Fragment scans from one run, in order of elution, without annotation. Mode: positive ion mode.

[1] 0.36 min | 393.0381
m/z	110.9754	128.9878	138.9706	156.9812	157.9849	174.9921	175.9961	176.9968	193.0023	194.0062	211.0148	256.9954	275.0088	293.0179
Abundance	8	3	14	100	5	89	4	2	54	3	7	2	13	7

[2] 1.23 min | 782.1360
m/z	143.0698	144.0806	145.0830	157.0847	161.1088	622.0326	623.0362
Abundance	4	100	9	10	26	22	3

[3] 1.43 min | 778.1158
m/z	144.0812	145.0878	157.0807	161.1086	287.0662	288.0645	449.1144	622.0272	623.0377	631.7795	644.0148
Abundance	100	6	23	15	6	6	5	12	5	4	13

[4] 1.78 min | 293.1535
m/z	84.9578	117.0700	119.0506	129.0765	143.0726	144.0801	145.0821	147.0441	150.0534	190.9387
Abundance	3	10	5	5	8	100	11	18	3	3

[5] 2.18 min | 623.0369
m/z	289.9398	331.9531	351.9612	393.9710	413.9775	415.9745	455.9874	475.9957	477.9891	540.0066	541.0086	558.0167	559.0215	623.0328
Abundance	4	5	5	15	10	11	16	13	30	84	12	29	5	100

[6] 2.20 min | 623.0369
m/z	331.9549	351.9615	393.9728	395.9641	413.9730	415.9715	455.9851	457.9820	475.9922	477.9895	540.0070	541.0099	558.0198	623.0314
Abundance	5	6	14	5	5	9	12	5	16	26	76	13	22	100

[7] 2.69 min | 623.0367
m/z	331.9540	351.9627	393.9708	413.9787	415.9745	455.9857	457.9821	475.9973	477.9895	478.9855	540.0067	541.0048	558.0190	623.0315
Abundance	9	7	16	10	7	15	6	15	32	5	97	9	31	100

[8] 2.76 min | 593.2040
m/z	287.0505	321.0772	332.1511	336.8920	354.1388	387.0702	400.1389	401.1422	402.1527	417.1582	530.1686	576.1705	577.1651	578.1849
Abundance	4	4	3	3	5	3	100	22	5	4	8	12	5	4

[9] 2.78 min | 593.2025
m/z	70.0675	85.0276	130.0502	154.0499	287.0578	307.0864	321.0770	364.1360	400.1400	401.1409	417.1649	530.1669	576.1762	577.1804
Abundance	7	5	5	5	5	4	5	5	100	21	6	4	19	7

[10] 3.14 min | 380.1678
m/z	150.0377	169.0758	170.0848	171.0899	176.0572	177.0485	178.0582	179.0172	202.0987	203.0645	204.0495	205.0600	277.1037
Abundance	13	6	48	11	6	63	7	5	5	100	27	11	5

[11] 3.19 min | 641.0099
m/z	213.1247	318.1439	328.2104	434.1731	498.1929	500.2529	575.2736	598.2360	611.2757	623.2654	624.2642	639.2824
Abundance	14	14	19	15	19	13	12	14	24	21	14	100

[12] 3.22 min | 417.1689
m/z	113.0216	129.1035	145.0654	151.0325	168.0578	169.0641	170.0531	186.0733	187.0747	382.1169	400.1419	401.1403	402.1380	415.2605
Abundance	5	5	5	9	100	12	17	7	6	4	7	8	5	5

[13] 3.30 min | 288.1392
m/z	118.0653	137.0150	146.0597	147.0416	158.0142	162.0691	164.0702	165.0102	199.0399	201.0360	214.0624	215.0647	216.0608	278.0597
Abundance	13	20	37	12	17	24	17	12	81	13	100	13	60	17

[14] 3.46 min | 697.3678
m/z	492.1896	591.5016	622.0417	697.3609
Abundance	1	2	2	100

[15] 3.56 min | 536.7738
m/z	229.1530	287.1445	335.1322	359.9286	363.0115	436.5317	522.1636	524.6741	527.7656	528.2650	528.7673	529.2667	534.2101
Abundance	6	6	5	5	5	6	6	5	100	83	15	7	6

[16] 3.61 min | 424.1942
m/z	120.0803	121.0886	124.0763	125.0781	136.1133	138.0914	180.1024	181.1066	182.1071	211.0694	300.1097	303.1700	304.1755
Abundance	1	1	16	2	2	2	100	16	2	1	1	8	2

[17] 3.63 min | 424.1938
m/z	106.0664	120.0797	124.0756	162.0886	180.1028	181.1063	193.0987	298.0991	298.1280	303.1710	304.1705	311.7232	335.1180	353.1847
Abundance	6	9	15	6	100	18	8	8	4	15	5	4	4	4

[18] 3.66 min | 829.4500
m/z	643.3171	644.0021	684.7368	829.4406
Abundance	5	9	7	100

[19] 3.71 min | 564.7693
m/z	120.0819	163.0608	457.2018	526.7581	527.2610	527.7623	534.7512	535.2695	535.7614	536.2620	536.7655	537.2728	556.7575	557.2606
Abundance	7	8	15	34	15	5	6	6	100	44	25	10	6	6

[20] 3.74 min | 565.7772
m/z	457.2063	457.7060	512.2433	512.7453	526.7552	527.2592	527.7603	535.7626	536.2630	536.7638	537.2662	556.7669	557.2704	565.7719
Abundance	21	10	11	6	30	18	4	100	58	21	4	11	6	59

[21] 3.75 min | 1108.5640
m/z	1048.5330	1049.5292	1050.5293	1051.5485	1090.5530	1108.5518
Abundance	11	8	3	2	4	100

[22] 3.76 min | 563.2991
m/z	145.0504	283.1796	288.9190	457.2079	458.2054	490.3495	512.2394	526.7538	527.2584	527.7628	535.7598	536.2641	536.7673	556.7653
Abundance	7	5	5	14	8	9	7	40	20	7	100	58	13	22

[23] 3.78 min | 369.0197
m/z	93.0700	137.0601	142.9828	148.0495	148.0893	159.1171	176.0828	180.1021	197.0848	209.0889	285.1861	295.1537	330.1853	349.2004
Abundance	2	3	2	20	11	3	100	3	3	3	4	2	2	4

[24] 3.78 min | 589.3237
m/z	133.0861	422.2063	464.5021	586.0565	586.3012	586.8007	587.3053	587.8054
Abundance	100	20	19	17	75	77	21	25

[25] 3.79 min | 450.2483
m/z	89.0615	133.0860	144.0789	166.0907	177.1150	180.1015	365.8275	425.2305	447.2369	447.7354	448.2301	448.7256	450.2434
Abundance	3	5	3	3	3	3	4	3	7	5	2	3	100

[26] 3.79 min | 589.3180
m/z	422.2121	571.2688	586.0498	586.2997	586.8187	587.3109	589.3123
Abundance	10	4	9	13	4	4	100

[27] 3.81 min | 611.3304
m/z	133.0903	265.1630	274.1310	360.8921	430.3111	483.1383	501.9170	592.3335	592.3871	600.8387	608.3132	608.8226	609.3226	611.3256
Abundance	4	3	3	3	4	3	3	3	5	3	7	3	4	100

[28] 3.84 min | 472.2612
m/z	89.0585	131.0692	133.0854	144.0788	166.0888	177.1136	180.1067	182.0900	327.0494	348.1849	469.2437	469.7501	470.2338	472.2569
Abundance	3	3	5	4	4	8	3	3	3	4	7	10	6	100

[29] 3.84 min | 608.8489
m/z	133.0858	177.0522	199.0956	201.1121	301.1536	303.1639	305.1524	437.2365	606.3077	607.3131
Abundance	100	46	54	46	48	54	73	50	52	53

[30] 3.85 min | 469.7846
m/z	89.0632	156.0767	166.0907	206.9315	330.9169	343.1686	344.1713	345.1809	346.1758	347.1679	362.1288	368.1415	407.1526	467.2304
Abundance	23	38	30	22	20	34	93	100	21	46	20	19	23	24

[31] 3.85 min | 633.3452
m/z	133.0888	146.1257	201.1248	217.1047	288.9391	373.1071	386.1022	509.1695	552.4600	579.1757	630.3345	631.2383	633.3395
Abundance	7	5	4	5	4	5	4	4	4	4	15	4	100

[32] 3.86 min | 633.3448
m/z	177.1138	180.0994	181.0515	213.1223	229.1183	265.1342	302.1612	630.3337	630.8297	631.3325	633.3402
Abundance	4	3	2	3	2	2	4	11	12	13	100

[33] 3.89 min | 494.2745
m/z	108.0432	133.0877	144.0728	166.0888	177.1128	180.0974	184.0735	221.1371	361.1529	387.0815	459.4742	491.2601	492.7643	494.2687
Abundance	2	2	2	3	2	2	2	2	2	2	1	3	2	100

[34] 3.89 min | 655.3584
m/z	133.0883	177.1169	305.1495	325.1488	393.2029	587.2893	622.0221	635.3188	644.8445	652.3391	652.3999	652.8513	653.3448	655.3517
Abundance	3	4	3	3	3	3	4	4	3	11	4	9	11	100

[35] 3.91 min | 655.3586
m/z	124.0795	133.0873	177.1112	287.1527	437.2411	592.3940	593.3900	652.3451	652.4079	652.8427	653.3407	653.4114	653.8464	655.3500
Abundance	3	10	5	3	4	5	5	10	14	9	7	7	4	100

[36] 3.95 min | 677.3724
m/z	89.0603	133.0856	135.0876	145.0600	199.1014	210.1144	219.1171	221.1383	287.1545	437.2300	674.3580	674.8536	675.3568	677.3647
Abundance	9	12	4	5	3	4	4	3	3	4	15	7	6	100

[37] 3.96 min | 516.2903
m/z	136.0784	144.0762	199.0734	322.1251	399.0886	462.2602	463.2622	516.2827
Abundance	12	6	6	5	6	7	5	100

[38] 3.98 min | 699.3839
m/z	89.0599	131.0695	133.0878	204.0875	243.1221	274.1410	462.2690	523.7812	569.3148	644.0110	696.3701	696.8732	697.3713	699.3775
Abundance	4	2	5	8	3	2	2	2	3	11	9	8	4	100

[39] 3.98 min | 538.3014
m/z	89.0598	104.1091	120.0805	133.0863	144.0762	166.0888	177.1139	221.1405	299.1555	535.2861	538.2961
Abundance	2	2	2	6	4	5	3	3	4	8	100

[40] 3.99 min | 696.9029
m/z	89.0606	133.0842	180.0976	221.1417	287.1498	437.2339	438.2408	465.2251	503.7871	525.2838	620.7725	694.3815
Abundance	100	60	44	54	42	49	41	46	54	58	41	58

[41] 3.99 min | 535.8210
m/z	133.0853	166.0880	180.1018	250.0826	337.9467	453.1597	488.9896	515.1746	515.3405	520.2748	523.5881	527.2441
Abundance	65	93	58	58	59	58	62	61	57	100	86	63

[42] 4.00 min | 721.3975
m/z	89.0580	133.0872	177.1113	301.1562	303.1723	305.1588	349.1787	710.4081	711.4016	718.3777	718.8926	719.3463	719.4012	721.3870
Abundance	4	8	4	13	8	4	5	6	4	14	11	6	5	100

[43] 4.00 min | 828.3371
m/z	180.1021	181.1040	299.1375	301.1554	302.1590	303.1709	304.1741	391.1024	403.0936	526.1760	528.1750	529.1699	644.0150	693.2706
Abundance	45	9	5	100	18	57	12	7	19	6	23	9	8	6

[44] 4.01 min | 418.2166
m/z	120.0823	235.1228	249.1379	275.1470	294.1361	295.1415	296.1465
Abundance	9	12	10	5	100	16	5

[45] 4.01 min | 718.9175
m/z	87.0478	133.0846	177.1116	229.1451	309.1678	327.1971	374.1652	393.2083	507.2861	525.2980	644.0197	656.8860	710.4002	710.8829
Abundance	40	96	100	43	38	41	33	45	34	39	82	48	39	44

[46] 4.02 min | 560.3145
m/z	133.0855	144.0771	166.0885	177.1107	210.1157	268.1613	288.9258	409.0835	437.4909	447.5134	527.7675	557.3033	557.7979	560.3103
Abundance	5	3	5	3	3	2	2	3	3	2	4	5	2	100

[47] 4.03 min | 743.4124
m/z	89.0573	133.0854	197.1373	301.1544	342.2047	361.6876	552.2413	569.1091	644.0042	732.4124	740.4044	740.9006	741.4328	743.4033
Abundance	5	6	6	5	6	5	5	5	10	7	15	9	5	100

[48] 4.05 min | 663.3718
m/z	133.0860	538.6129	621.3522	622.0334	653.5606	660.3481	660.8683	661.1716	661.3628	661.8428	663.3693
Abundance	3	3	4	12	3	7	5	3	6	4	100

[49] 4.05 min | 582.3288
m/z	134.0902	166.0878	221.1427	398.0990	437.6901	496.4271	549.1772	564.2806	566.2919	579.4072	579.8494	580.3248	580.4030	582.3226
Abundance	3	3	4	3	3	3	3	3	3	16	3	8	4	100

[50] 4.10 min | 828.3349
m/z	180.1035	211.0979	301.1558	302.1600	303.1635	304.1725	403.0988	404.1048	526.1608	528.1796	529.1818	622.0254	631.7736
Abundance	45	3	100	25	8	4	11	6	6	41	7	4	4

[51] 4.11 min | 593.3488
m/z	133.0883	144.0803	166.0866	343.1675	344.1692	345.1786	466.2307	467.2371	468.1686	468.2510	469.2527	590.3052	591.1824	591.3146
Abundance	7	5	10	62	46	14	8	15	6	10	6	61	6	100

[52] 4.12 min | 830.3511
m/z	138.0937	180.1026	181.1082	301.1560	302.1618	303.1703	304.1382	304.1730	391.0941	403.1000	404.1034	526.1592	528.1820	529.1777
Abundance	2	83	9	39	12	100	3	20	5	27	6	5	14	13

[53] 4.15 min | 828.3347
m/z	180.1026	181.1098	301.1561	302.1584	303.1713	304.1734	403.0976	404.1024	526.1647	527.1779	528.1754	529.1842	589.2925	828.3254
Abundance	50	7	100	20	50	7	22	7	20	5	20	5	4	4

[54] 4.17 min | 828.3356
m/z	138.0907	180.1026	181.1046	301.1558	302.1579	303.1696	304.1738	403.0952	404.1035	526.1665	528.1821	529.1851	530.1701	828.3240
Abundance	4	59	9	100	15	58	8	16	6	18	12	4	3	3

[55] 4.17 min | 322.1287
m/z	109.0449	116.0499	121.0446	156.0791	166.0640	221.0604	234.0733	236.0875	242.0951	247.0818	250.1037	262.1031	280.1130	307.1587
Abundance	99	22	8	11	17	10	26	8	11	14	7	100	8	7

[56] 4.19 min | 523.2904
m/z	150.1143	159.0826	282.1177	354.1320	410.2752	493.2633	521.2806	521.3476	521.6122	523.2856
Abundance	4	4	4	7	4	6	27	6	19	100

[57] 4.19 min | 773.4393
m/z	133.0844	427.1365	588.5781	622.0296	762.4440	762.9373	770.9512	771.4587	773.4359
Abundance	7	5	5	8	5	8	12	7	100

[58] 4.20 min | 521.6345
m/z	101.0583	133.0841	166.0905	247.1436	391.0038	396.1004	422.8329	442.1456
Abundance	40	67	100	37	37	46	37	38

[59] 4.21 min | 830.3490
m/z	124.0747	180.1023	181.1053	301.1578	302.1596	303.1705	304.1736	305.1787	403.0980	404.0933	526.1649	528.1810	529.1833	622.0314
Abundance	5	60	14	18	13	100	18	3	14	3	3	17	7	2

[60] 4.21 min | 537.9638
m/z	133.0862	144.0780	166.0838	177.1106	210.1172	221.1418	410.1090	437.2474	521.6325	525.2838	535.9506	536.2236	536.2908	537.9604
Abundance	10	6	8	12	6	6	5	6	4	4	19	4	34	100

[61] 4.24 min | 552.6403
m/z	89.0585	133.0871	144.0775	166.0877	177.1137	406.7308	434.5070	550.6280	550.9666	552.6356
Abundance	9	9	8	7	7	5	5	26	20	100

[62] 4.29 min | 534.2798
m/z	129.1015	411.2217	412.2226	429.2310	430.2331	447.2428	448.2423	465.2507	466.2577	483.2649	483.3553	484.2652	493.2515	519.3727
Abundance	10	46	21	89	27	100	36	63	23	84	16	11	13	11

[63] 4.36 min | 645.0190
m/z	397.0858	522.7811	626.0370	631.3358	643.2796	645.0153
Abundance	30	30	70	46	30	100

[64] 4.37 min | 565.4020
m/z	86.0967	130.0939	161.1349	173.0248	175.1189	298.6955	337.2486	494.3410	495.3192	495.3442	547.4003	548.3863	563.3197	565.3986
Abundance	2	2	3	3	4	2	3	5	2	2	2	3	3	100

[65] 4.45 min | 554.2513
m/z	148.0067	500.2235	518.2239	519.2243	536.2339	537.2380	538.2394	554.2460
Abundance	1	2	3	1	11	3	1	100

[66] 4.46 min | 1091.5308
m/z	325.1294	460.2885	538.2696	539.2914	554.2505	556.2368	560.2632	561.2604	644.0073	1052.5549	1058.5573	1075.5474	1088.9926	1091.5206
Abundance	5	4	5	4	7	4	22	6	4	7	4	12	4	100

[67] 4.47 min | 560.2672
m/z	242.0072	286.1384	295.2487	337.2479	504.2176	506.2303	507.2241	522.2432	524.2398	525.2440	555.2413	557.2499	558.2413	560.2623
Abundance	1	1	1	3	2	4	1	1	4	2	2	5	7	100

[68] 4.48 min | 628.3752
m/z	209.1307	227.1452	295.2393	319.2448	329.1483	337.2533	338.2539	412.2850	413.2866	430.2985	431.2963	448.2988	554.2541	560.2600
Abundance	9	8	8	15	10	40	10	100	47	26	8	10	8	28

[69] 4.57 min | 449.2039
m/z	117.0715	171.0788	182.0964	210.0907	234.9758	238.1222	239.1287	319.1072	334.9091	404.2884	411.2249	429.2247	447.2435	447.2800
Abundance	8	5	15	13	4	100	14	4	4	8	12	4	5	10

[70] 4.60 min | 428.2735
m/z	93.0694	105.0679	241.1946	247.1745	281.1881	287.1322	299.2077	337.2475	355.2638	356.2655	357.2667	371.6848	373.2737	374.2848
Abundance	10	7	7	6	7	7	6	8	100	40	9	6	13	7

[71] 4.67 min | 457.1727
m/z	117.0693	167.0829	181.1032	182.0966	193.1016	210.0934	211.1113	220.1142	222.1052	238.1239	239.1239	250.1224	268.1347	269.1342
Abundance	8	12	8	27	8	13	35	9	11	100	23	11	38	12

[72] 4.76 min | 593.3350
m/z	321.1400	324.8990	343.1648	344.1754	396.8418	408.9415	428.1814	443.1727	465.2235	466.2099	467.2513	590.3154	593.3319
Abundance	5	5	25	16	4	4	7	4	5	5	8	4	100

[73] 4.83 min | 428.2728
m/z	147.1160	159.1181	213.1632	235.1693	247.1720	261.1847	337.2521	338.2589	355.2646	356.2685	373.2738	374.2780	411.2202	412.2235
Abundance	7	8	6	5	17	6	13	6	100	29	53	11	19	6

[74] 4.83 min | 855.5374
m/z	355.2677	445.2538	447.2718	448.2702	449.2714	453.2581	465.2541	483.2656	616.3686	633.3690	634.3733	642.3792	651.8744	855.5279
Abundance	2	1	11	2	1	3	1	2	2	1	1	1	1	100

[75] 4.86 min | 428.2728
m/z	140.0697	159.1183	161.1321	299.1383	335.2314	337.2531	353.2485	354.2557	355.2622	356.2643	371.2579	372.2583	373.2785	411.2268
Abundance	13	10	20	10	12	30	41	21	100	32	41	22	70	18

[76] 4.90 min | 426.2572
m/z	245.1539	271.1691	317.2278	335.2373	336.2385	353.2481	354.2512	355.2568	371.2588	372.2624	389.2680	408.2406	409.2095	417.2476
Abundance	8	13	10	32	6	100	22	5	37	12	10	8	5	6

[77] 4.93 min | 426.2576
m/z	145.1058	245.1534	253.1611	271.1691	317.2291	335.2368	353.2478	354.2523	355.2523	371.2591	372.2597	389.2722	390.2265	417.2437
Abundance	7	9	11	10	11	41	100	28	9	49	13	9	7	7

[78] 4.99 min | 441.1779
m/z	91.0543	117.0706	146.0632	195.1178	196.1132	197.1145	224.1096	252.1394	253.1427	254.1414
Abundance	2	8	2	1	32	6	4	100	22	4

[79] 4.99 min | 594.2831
m/z	89.0604	133.0904	173.0233	313.1633	343.1366	343.1677	452.2457	466.2404	479.1680	571.2525	576.2672	594.2779
Abundance	2	3	4	2	2	7	2	2	4	3	7	100

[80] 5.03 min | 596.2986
m/z	99.9900	180.0987	578.2717	579.2974	594.2806	594.3421	596.2924
Abundance	3	3	2	2	16	23	100

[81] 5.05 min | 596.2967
m/z	73.0307	142.9411	149.0998	544.3410	576.2755	578.2841	579.2798	594.2757	594.3380	596.2942
Abundance	1	1	1	1	2	7	3	12	7	100

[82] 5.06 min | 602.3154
m/z	166.0866	243.1170	285.1209	288.1478	289.1507	300.1457	362.1848	448.3160	538.2635	556.2652	562.2545	599.2964	600.2962	602.3077
Abundance	5	3	3	3	10	3	3	3	7	5	3	7	12	100

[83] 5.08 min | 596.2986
m/z	89.0577	394.9684	418.2141	431.2901	527.2748	542.2668	560.2747	571.2509	576.2631	578.2775	579.2897	580.2934	594.2726	596.2921
Abundance	2	2	1	1	1	1	2	1	3	9	5	2	5	100

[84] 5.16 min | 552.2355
m/z	161.1337	357.2825	395.2269	413.2391	414.2407	431.2486	493.1951	494.1991	495.1935	511.2037	512.2016	513.2023	529.2106	530.2181
Abundance	12	21	73	58	31	45	100	25	10	77	15	10	38	22

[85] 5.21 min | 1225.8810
m/z	355.2642	356.2674	373.2747	374.2780	391.2852	781.5621	782.5659	799.5725	800.5759	801.5782	817.5832	818.5864	819.5892	820.5905
Abundance	8	2	33	9	5	3	2	12	6	2	100	60	16	3

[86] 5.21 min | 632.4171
m/z	337.2531	355.2643	356.2678	357.2710	373.2744	374.2788	410.2584	419.2627	428.2685	428.7712	437.2745	437.7778	447.2432	465.2534
Abundance	4	100	27	3	41	11	5	4	8	4	6	4	8	13

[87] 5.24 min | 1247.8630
m/z	426.3219	431.2775	432.2806	632.4130	632.9137	817.5828	818.5859	819.5879	835.6124	837.0566	839.5648	840.5677	841.5709	855.5289
Abundance	4	21	5	5	4	9	10	4	3	3	100	53	14	5

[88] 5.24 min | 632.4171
m/z	355.2639	356.2675	357.2694	373.2745	374.2762	410.2580	419.2627	428.2682	428.7707	437.2743	447.2441	465.2542	623.4069	632.4117
Abundance	100	29	5	48	13	5	5	9	5	6	7	13	5	6

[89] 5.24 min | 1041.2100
m/z	373.2749	632.4124	632.9138	633.4158	633.9166	817.5821	818.5866	836.5560	837.0580	837.5584	838.0632	855.5285	856.5335	857.5404
Abundance	10	100	76	36	12	47	27	47	48	30	11	49	24	7

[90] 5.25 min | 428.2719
m/z	147.1167	159.1166	199.1481	213.1647	245.1551	261.1864	319.2405	337.2535	355.2637	356.2675	357.2701	373.2746	374.2769	411.2220
Abundance	2	2	2	3	4	2	2	4	100	27	4	8	2	2

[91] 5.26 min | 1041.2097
m/z	373.2759	632.4115	632.9148	633.4192	633.9149	817.5831	818.5872	819.5898	836.5562	837.0567	837.5596	838.0645	855.5291	856.5320
Abundance	10	100	74	32	7	49	26	8	48	58	28	16	47	25

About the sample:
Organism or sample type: Homo sapiens
Mass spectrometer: maXis
Preparation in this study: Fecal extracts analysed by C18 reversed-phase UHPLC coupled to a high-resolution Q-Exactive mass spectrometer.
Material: feces
Clinical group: Crohn's disease
Study: IBD Severity Part 2 Human Samples
